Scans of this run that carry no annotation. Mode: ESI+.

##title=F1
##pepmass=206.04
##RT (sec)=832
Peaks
123.0800[62.3%]
124.0860[100.0%]
END

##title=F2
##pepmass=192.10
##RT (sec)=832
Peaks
192.0841[100.0%]
END

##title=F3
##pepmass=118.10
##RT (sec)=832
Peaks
56.0515[4.4%]
57.9344[2.3%]
58.0650[100.0%]
59.0717[23.0%]
59.9276[8.0%]
72.9369[3.8%]
76.9320[11.7%]
END

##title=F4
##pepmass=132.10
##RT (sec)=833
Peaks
62.9285[100.0%]
103.9538[48.5%]
103.9595[10.7%]
END

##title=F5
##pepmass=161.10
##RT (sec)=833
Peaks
77.0424[9.8%]
91.0509[21.3%]
91.0576[10.7%]
117.0705[36.3%]
119.0898[85.4%]
133.0616[19.3%]
146.0879[54.1%]
161.0980[100.0%]
END

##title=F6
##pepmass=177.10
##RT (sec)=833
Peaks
50.0142[27.5%]
57.9366[19.8%]
65.0385[52.9%]
91.0557[37.2%]
93.0369[37.6%]
121.0976[100.0%]
149.0197[80.0%]
149.0292[63.4%]
END

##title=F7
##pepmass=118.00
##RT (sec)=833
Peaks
57.9337[8.7%]
58.0648[100.0%]
59.0721[24.7%]
59.9295[5.9%]
61.9266[10.0%]
72.9366[11.9%]
76.9324[5.6%]
END

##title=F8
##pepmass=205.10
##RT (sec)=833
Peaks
67.0517[2.6%]
77.0352[6.3%]
123.0800[100.0%]
147.1176[11.6%]
149.0242[5.9%]
149.1018[5.9%]
END

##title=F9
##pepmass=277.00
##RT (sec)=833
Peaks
67.0512[50.9%]
79.0513[55.2%]
91.0563[39.5%]
93.0675[79.9%]
105.0652[21.2%]
121.0705[22.8%]
123.1238[91.9%]
259.2169[100.0%]
END

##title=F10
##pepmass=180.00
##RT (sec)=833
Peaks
136.0800[100.0%]
END

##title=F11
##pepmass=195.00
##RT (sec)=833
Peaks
51.0208[5.6%]
65.0404[16.9%]
67.0523[2.1%]
77.0380[50.4%]
91.0549[10.0%]
93.0337[30.9%]
95.0485[70.5%]
121.0275[58.5%]
121.0604[11.5%]
137.9777[3.1%]
138.9843[3.1%]
139.0326[3.1%]
149.0613[16.0%]
152.0568[3.2%]
167.0688[100.0%]
END

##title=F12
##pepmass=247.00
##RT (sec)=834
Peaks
105.0725[32.4%]
184.0708[100.0%]
187.1468[14.4%]
246.9966[16.5%]
END

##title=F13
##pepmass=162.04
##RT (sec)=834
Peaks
73.0282[100.0%]
116.0692[27.0%]
END

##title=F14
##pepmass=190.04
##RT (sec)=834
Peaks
77.0368[100.0%]
END

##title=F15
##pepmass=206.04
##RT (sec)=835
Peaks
124.0859[100.0%]
END

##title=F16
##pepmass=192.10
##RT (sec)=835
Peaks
166.0689[91.2%]
190.0750[100.0%]
END

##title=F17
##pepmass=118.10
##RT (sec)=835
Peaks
58.0652[100.0%]
59.0726[31.7%]
59.9293[8.9%]
72.9380[14.8%]
END

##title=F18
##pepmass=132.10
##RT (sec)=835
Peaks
62.9291[100.0%]
103.9556[23.8%]
END

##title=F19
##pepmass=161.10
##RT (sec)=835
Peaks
91.0542[70.9%]
131.0838[14.2%]
133.0690[100.0%]
END

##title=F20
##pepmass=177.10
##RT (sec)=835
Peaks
144.0621[8.2%]
149.0249[100.0%]
END

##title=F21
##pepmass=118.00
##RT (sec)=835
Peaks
58.0643[100.0%]
59.0703[34.7%]
59.9298[3.3%]
END

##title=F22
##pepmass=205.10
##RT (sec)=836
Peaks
123.0757[100.0%]
123.0859[57.9%]
END

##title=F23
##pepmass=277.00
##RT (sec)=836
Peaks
277.1198[100.0%]
277.1725[17.4%]
END

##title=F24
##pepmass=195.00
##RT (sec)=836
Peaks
65.0414[10.1%]
77.0379[45.6%]
89.0630[7.8%]
93.0389[28.1%]
95.0503[70.2%]
121.0306[50.8%]
121.0666[9.2%]
149.0634[58.4%]
167.0709[100.0%]
177.0935[16.6%]
END

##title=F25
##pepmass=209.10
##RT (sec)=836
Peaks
67.0558[100.0%]
END

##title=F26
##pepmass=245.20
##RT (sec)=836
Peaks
95.0869[100.0%]
END

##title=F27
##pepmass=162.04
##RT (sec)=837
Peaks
72.0460[5.8%]
73.0282[100.0%]
116.0781[29.5%]
END

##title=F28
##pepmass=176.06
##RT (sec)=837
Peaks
176.1429[100.0%]
END

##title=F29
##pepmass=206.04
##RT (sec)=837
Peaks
124.0854[100.0%]
END

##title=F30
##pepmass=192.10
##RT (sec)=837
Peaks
65.0382[6.5%]
190.0718[100.0%]
END

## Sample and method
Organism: Mus musculus
Instrument: ABI Sciex 5600 TripleTOF
This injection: material: serum; treatment: none (chow diet); genotype: Ahr knockout (Ahr-/-); chromatography: Reversed phase; ACQUITY UPLC BEH C18 (100 x 2.1mm,1.7um)
Dataset: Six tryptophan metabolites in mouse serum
